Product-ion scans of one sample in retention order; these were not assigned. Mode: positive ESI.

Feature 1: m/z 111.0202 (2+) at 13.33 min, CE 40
53.3402 41
55.9457 42
58.1361 41
59.4043 38
59.5337 39
75.3785 43
87.0040 492
88.0040 739
88.5031 99
89.0021 74
92.0835 63
96.0092 83
97.0096 999
98.0070 221
99.5117 77
106.0146 204
113.9635 173
115.9639 362
116.9717 103
131.9741 85
133.9740 207

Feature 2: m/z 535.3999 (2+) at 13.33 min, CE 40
80.8611 841
89.0596 999
174.1898 905
206.8241 913
401.7385 989
434.5259 961
518.7924 890
548.6211 981
917.9484 903

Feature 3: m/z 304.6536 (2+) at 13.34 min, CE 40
56.9652 250
86.0967 671
86.1633 179
92.0828 616
94.4091 174
94.6743 173
104.1067 692
125.0003 268
131.0011 232
138.5300 999
145.6765 190
149.0132 205
166.5428 344
184.0724 262
195.2057 230
216.9787 280
287.5732 191
304.6561 244
447.5349 170
461.8947 195

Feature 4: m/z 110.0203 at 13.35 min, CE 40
71.9404 30
72.9372 56
74.9976 59
84.0030 51
87.0040 999
88.0041 251
90.9473 27
96.0094 315
97.0095 411
106.0151 25

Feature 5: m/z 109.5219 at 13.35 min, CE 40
71.9404 41
72.9370 59
74.9977 95
77.9987 52
84.0029 63
86.0065 36
87.0041 999
90.9476 27
96.0092 300
98.0133 34

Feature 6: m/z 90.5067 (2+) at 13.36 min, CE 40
55.8621 843
92.3894 941
96.9539 833
148.2620 999

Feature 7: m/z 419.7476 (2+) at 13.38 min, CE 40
67.8716 87
71.0728 100
81.9579 100
85.5774 82
86.0967 999
94.5423 104
121.4953 91
124.9997 142
150.9494 89
180.9429 97
203.7043 93
380.1133 96
384.1591 100
394.8177 105
478.3268 390
479.3288 137

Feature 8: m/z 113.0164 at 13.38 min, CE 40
89.0021 607
98.0072 999
99.0057 330
108.0114 115

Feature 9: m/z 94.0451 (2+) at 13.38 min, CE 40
50.5162 24
52.8512 21
54.0342 78
59.5213 123
62.0240 70
67.0546 20
68.5267 145
71.0291 999
71.5296 116
71.7373 20
72.0279 82
80.0344 777
80.5349 103
81.0334 34
82.5371 162
83.0373 29
91.5425 37
100.0240 29
105.5079 20
118.0347 23

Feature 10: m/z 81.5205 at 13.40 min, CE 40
54.0342 999
55.8033 80
60.5945 88
67.4616 94
67.7408 75

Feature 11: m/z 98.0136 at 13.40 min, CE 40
56.0498 999
57.0449 156
57.0532 57

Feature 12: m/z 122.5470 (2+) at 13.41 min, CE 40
56.9650 759
58.5047 78
67.5100 339
70.0125 65
76.5152 361
79.0179 729
79.5199 30
85.5206 55
88.0231 999
88.5249 43
90.5259 104
97.0285 107
99.5310 124

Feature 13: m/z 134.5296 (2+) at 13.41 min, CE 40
78.4927 33
90.0008 626
90.5023 35
91.0007 486
98.5085 25
99.0059 999
99.5079 59
100.0058 629
101.5086 298
102.0104 31
102.5084 164
108.0115 181
109.0110 79
110.5139 107
111.5140 63
119.9571 239
120.9649 87
121.9566 125
121.9663 65
122.9644 56
137.9673 154
139.9671 100

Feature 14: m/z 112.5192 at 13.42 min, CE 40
89.0020 764
90.0008 94
90.8934 49
98.0071 999
99.0057 207
107.0126 226

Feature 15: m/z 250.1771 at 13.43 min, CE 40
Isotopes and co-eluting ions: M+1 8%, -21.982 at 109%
92.7968 481
109.0644 559
112.6585 423
192.4024 547
250.1796 999

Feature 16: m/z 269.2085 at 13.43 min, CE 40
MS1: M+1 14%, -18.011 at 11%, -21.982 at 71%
53.2223 170
62.2764 216
67.6364 182
91.0555 194
103.7639 205
269.2076 999

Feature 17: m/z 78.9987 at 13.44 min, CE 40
52.0186 999
60.0285 129
60.0448 639
68.4706 117
72.6895 116

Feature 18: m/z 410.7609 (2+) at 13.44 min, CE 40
70.4695 101
79.6031 91
82.5489 94
86.0967 506
89.0596 177
90.5335 99
98.9842 96
101.9558 93
116.2039 89
125.0002 231
142.3025 90
163.0162 163
326.9341 102
337.2037 143
343.1942 999
344.1984 152
355.8011 101
478.3269 504
516.6463 108
521.3787 102
542.4830 97
640.9816 105

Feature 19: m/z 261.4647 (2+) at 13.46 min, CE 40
50.1640 519
54.9616 529
57.9131 572
59.9420 539
67.2286 562
140.1197 642
155.9742 999
238.4502 809
388.7998 576
469.7752 688

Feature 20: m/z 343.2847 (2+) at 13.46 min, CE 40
64.9486 52
67.0348 67
71.0730 65
80.6341 60
82.0651 293
86.0964 467
86.2717 57
92.0752 184
124.9997 410
129.9176 69
134.3105 65
134.8667 74
139.5158 65
145.8685 76
171.8132 67
184.0733 999
208.0983 68
264.2693 627
305.8750 72
582.9389 68

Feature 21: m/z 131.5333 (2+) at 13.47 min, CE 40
57.9352 22
76.4960 26
78.9987 23
87.0040 61
88.0043 577
88.5061 21
89.0021 163
97.0096 999
97.5113 44
98.0072 273
99.5121 218
100.5100 52
106.0146 150
107.0124 37
108.5174 114
109.5153 31
115.9638 213
116.9719 87
117.9595 47
133.9744 150
135.9697 35
138.9797 41

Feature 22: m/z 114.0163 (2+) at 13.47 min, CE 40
59.5214 134
62.9292 35
68.5265 80
71.0292 999
71.5298 46
74.0602 36
80.0346 585
80.5351 40
82.5371 184
90.0007 218
91.0009 189
91.5425 74
99.0063 307
99.5077 33
100.0058 227
100.0243 32
101.5090 44
119.9573 97
121.9573 35
121.9662 188
123.9643 87
137.9675 44

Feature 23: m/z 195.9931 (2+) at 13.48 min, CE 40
51.9404 270
67.9350 156
68.9428 241
72.9370 122
85.9454 129
95.0492 999
96.0525 126
102.9479 190
103.9558 113
113.9635 170
119.9510 144
121.0286 206
125.9641 311
131.9509 120
143.9746 228
149.0592 182
149.9610 250
153.9594 125
155.9743 567
167.0701 464
168.0740 132
178.9909 147

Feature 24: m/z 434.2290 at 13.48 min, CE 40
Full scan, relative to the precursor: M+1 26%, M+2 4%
55.0546 44
59.0313 268
61.0108 182
62.9900 35
69.0702 36
73.0469 67
75.0262 214
77.0417 999
79.0210 275
85.0160 30
86.0963 47
91.0575 599
93.0366 622
95.0158 68
105.0726 39
119.0887 38
304.2062 37
375.1856 42
386.4734 41
411.2121 211

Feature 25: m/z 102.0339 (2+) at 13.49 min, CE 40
56.9651 122
59.0606 210
60.0448 999
61.0399 135
61.0480 51
67.5099 49
76.5151 50
79.0178 31
88.0232 47

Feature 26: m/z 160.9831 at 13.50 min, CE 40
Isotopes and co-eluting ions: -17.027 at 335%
50.0533 999
50.3367 835
73.7326 894
87.0444 840
111.4861 843
127.7655 824

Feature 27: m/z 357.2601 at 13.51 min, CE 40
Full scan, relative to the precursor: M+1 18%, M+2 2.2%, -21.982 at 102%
86.0962 29
124.9998 20
184.0733 44
357.2607 999

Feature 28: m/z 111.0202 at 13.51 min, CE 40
87.0038 569
88.0041 768
89.0021 81
92.0753 119
96.0095 243
97.0096 999
98.0074 109
106.0150 85

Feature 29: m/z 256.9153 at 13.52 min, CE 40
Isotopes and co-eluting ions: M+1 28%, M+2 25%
85.1154 678
140.0679 999
162.0971 762
215.2553 918

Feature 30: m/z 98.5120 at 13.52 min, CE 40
56.0499 119
57.0450 999
57.0532 542
92.1180 166

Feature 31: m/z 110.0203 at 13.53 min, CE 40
71.9404 22
72.9369 30
74.9978 137
84.0028 29
87.0041 999
88.0041 299
90.9480 22
92.0827 41
96.0095 294
97.0096 405

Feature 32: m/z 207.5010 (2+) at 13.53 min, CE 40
56.9649 34
68.9427 63
84.9598 999
102.9703 195
115.9638 26
120.9807 67
125.9863 27
133.9745 21
143.9968 95
149.0228 54
155.9744 62
162.0073 20

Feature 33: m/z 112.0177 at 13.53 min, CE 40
51.9290 82
88.0043 453
89.0019 196
97.0096 787
98.0071 999
106.9370 85
107.0125 117

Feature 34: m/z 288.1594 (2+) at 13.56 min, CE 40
56.9652 312
57.0700 181
71.0856 65
86.0965 287
104.1068 545
112.9910 76
124.9997 86
129.5244 191
131.0010 252
138.5295 999
147.5346 138
149.0123 239
157.5377 383
166.5428 231
169.0448 73
172.9521 115
184.0731 560
198.9680 79
228.9776 70
267.6471 200
276.6512 265
277.1521 60

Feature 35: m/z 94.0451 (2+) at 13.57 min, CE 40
50.5164 36
54.0342 60
55.0543 28
59.5213 253
59.6935 22
62.0242 47
68.5265 117
71.0292 999
71.5296 188
72.0279 41
72.9621 22
80.0344 410
80.5353 40
81.0334 41
82.5371 146
85.0475 22
100.0243 46
147.6782 22

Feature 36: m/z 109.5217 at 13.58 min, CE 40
71.9402 41
72.9372 46
74.9976 125
77.9987 51
84.0027 88
86.0063 42
87.0040 999
90.9474 34
96.0094 289
98.0134 39

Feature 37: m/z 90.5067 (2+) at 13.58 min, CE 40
53.3174 785
71.1243 752
81.1162 760
97.9743 736
106.6019 999
122.4117 783
122.5489 875

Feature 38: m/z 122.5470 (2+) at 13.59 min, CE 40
56.9651 725
58.5048 74
67.5100 276
70.0126 59
76.5151 382
79.0177 717
79.5199 28
85.5203 57
88.0232 999
88.5250 37
90.5259 94
97.0286 102
99.5310 135

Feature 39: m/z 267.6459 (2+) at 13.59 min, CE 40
52.4232 825
54.1517 839
56.0096 860
90.2481 928
158.9168 879
168.3022 910
181.6199 866
191.5128 879
494.2216 999

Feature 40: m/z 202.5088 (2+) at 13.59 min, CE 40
74.2889 891
155.9742 999
178.9891 921

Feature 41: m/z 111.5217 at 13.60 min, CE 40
88.0043 681
89.0021 302
95.8691 35
97.0095 999
98.0072 539
106.0146 57
107.0131 50

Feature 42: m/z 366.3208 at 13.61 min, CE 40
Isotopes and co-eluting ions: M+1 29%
57.0700 999
89.0596 779
171.0122 584
184.0732 799

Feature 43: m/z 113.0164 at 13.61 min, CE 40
89.0021 708
98.0069 999
99.0061 537
107.0128 170

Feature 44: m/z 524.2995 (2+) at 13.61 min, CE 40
86.0965 498
87.0997 76
98.9844 39
104.1066 214
124.9997 380
184.0732 999
185.0769 286
186.0781 104
547.5814 21
552.2709 25
979.2479 21

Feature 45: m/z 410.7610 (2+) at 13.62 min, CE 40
57.0702 201
58.5941 111
71.1376 115
73.1507 123
79.5450 105
86.0966 999
89.0596 269
124.9998 175
163.0144 175
343.1936 919
478.3267 609
789.8645 135
790.0211 125
810.2139 134

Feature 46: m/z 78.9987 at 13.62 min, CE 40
52.0186 999
52.5352 109
53.6254 145
60.0446 285

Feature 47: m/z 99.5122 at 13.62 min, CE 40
55.0544 513
58.0653 999
82.0288 463
83.0126 760
97.0093 505

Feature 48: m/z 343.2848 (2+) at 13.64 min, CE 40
57.0701 61
64.7930 46
71.9883 51
73.5693 51
82.0651 293
86.0965 609
98.9846 73
120.7852 52
124.9997 245
128.1031 51
184.0732 999
198.0611 45
264.2682 494
341.5111 58
454.3942 64
465.6974 55
572.3282 52

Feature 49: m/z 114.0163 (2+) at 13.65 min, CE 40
59.5213 33
62.9294 40
68.5264 46
69.0699 34
71.0291 999
71.5296 42
74.0599 50
76.6227 30
80.0343 574
82.5371 186
90.0007 183
91.0007 160
91.5421 31
99.0060 359
100.0058 248
101.5086 57
119.9570 55
120.9578 30
121.9572 56
121.9663 133
123.9644 100
137.9681 43

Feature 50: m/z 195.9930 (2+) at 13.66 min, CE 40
51.9403 379
67.9350 239
68.9429 352
72.9370 236
85.9454 216
92.0831 115
95.0492 796
102.9479 553
103.9557 195
113.9638 129
119.9511 117
125.9644 409
126.9715 259
131.9509 226
131.9741 262
143.9747 340
149.0591 106
149.9612 463
155.9743 999
167.0702 312
167.9713 223
178.9909 247

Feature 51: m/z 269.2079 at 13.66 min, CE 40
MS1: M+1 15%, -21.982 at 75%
69.1713 451
71.9570 428
76.6750 438
195.0400 472
213.4776 499
251.6159 431
269.2092 999

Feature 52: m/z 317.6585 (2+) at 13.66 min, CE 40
55.0546 110
57.0703 999
67.0543 88
69.0702 123
71.0856 649
81.0697 144
83.0857 107
85.1013 174
86.0966 557
95.0855 217
102.0912 429
102.6432 95
104.1071 229
109.1014 105
124.9999 104
184.0734 153
214.9630 119
240.0999 191
256.0244 211
274.0344 154
314.0289 538
332.0385 459

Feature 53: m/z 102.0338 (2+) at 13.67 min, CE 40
56.9651 87
59.0606 223
60.0448 999
61.0398 91
61.0479 47
67.5099 42
76.5150 48
88.0233 27

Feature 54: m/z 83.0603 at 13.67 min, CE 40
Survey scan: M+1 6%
56.0497 674
83.0603 999

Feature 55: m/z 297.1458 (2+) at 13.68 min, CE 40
52.8419 522
57.0704 527
63.1572 492
67.7027 423
84.3333 531
115.0541 449
115.9641 999
233.9000 817
538.0287 526

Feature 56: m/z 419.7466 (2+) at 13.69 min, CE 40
60.8944 61
71.0730 161
86.0965 999
95.0855 77
98.9842 85
99.7971 68
107.5107 75
124.9996 477
131.0006 100
140.9850 103
154.9998 82
163.0152 115
164.9990 64
166.9999 95
169.0158 103
184.0735 317
189.0062 97
196.1633 64
213.6777 63
478.3278 805
479.3308 281
495.5188 82

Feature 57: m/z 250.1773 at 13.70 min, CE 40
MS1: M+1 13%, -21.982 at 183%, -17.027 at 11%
93.9274 92
95.8540 78
108.9348 78
138.0774 83
149.0233 999
177.0547 112
250.1780 150

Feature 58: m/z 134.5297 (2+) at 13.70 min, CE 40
61.9281 26
90.0008 505
90.5022 23
91.0007 284
98.5083 22
99.0060 999
99.5077 62
100.0059 546
101.5086 241
102.0108 60
102.5082 90
108.0113 142
109.0109 61
110.5138 116
111.5135 58
119.9571 167
120.9650 95
121.9570 130
121.9659 35
137.9672 152
139.9673 66
142.9729 29

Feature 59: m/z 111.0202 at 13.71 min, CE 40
87.0040 500
88.0040 592
89.0021 56
96.0096 59
97.0096 999
98.0073 116
106.0147 111

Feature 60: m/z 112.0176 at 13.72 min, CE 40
55.0740 80
88.0041 479
89.0021 573
97.0094 999
98.0074 821
106.0146 131
107.0128 106

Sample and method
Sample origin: Canis lupus familiaris
Acquired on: Thermo Q Exactive Orbitrap
Material: serum
This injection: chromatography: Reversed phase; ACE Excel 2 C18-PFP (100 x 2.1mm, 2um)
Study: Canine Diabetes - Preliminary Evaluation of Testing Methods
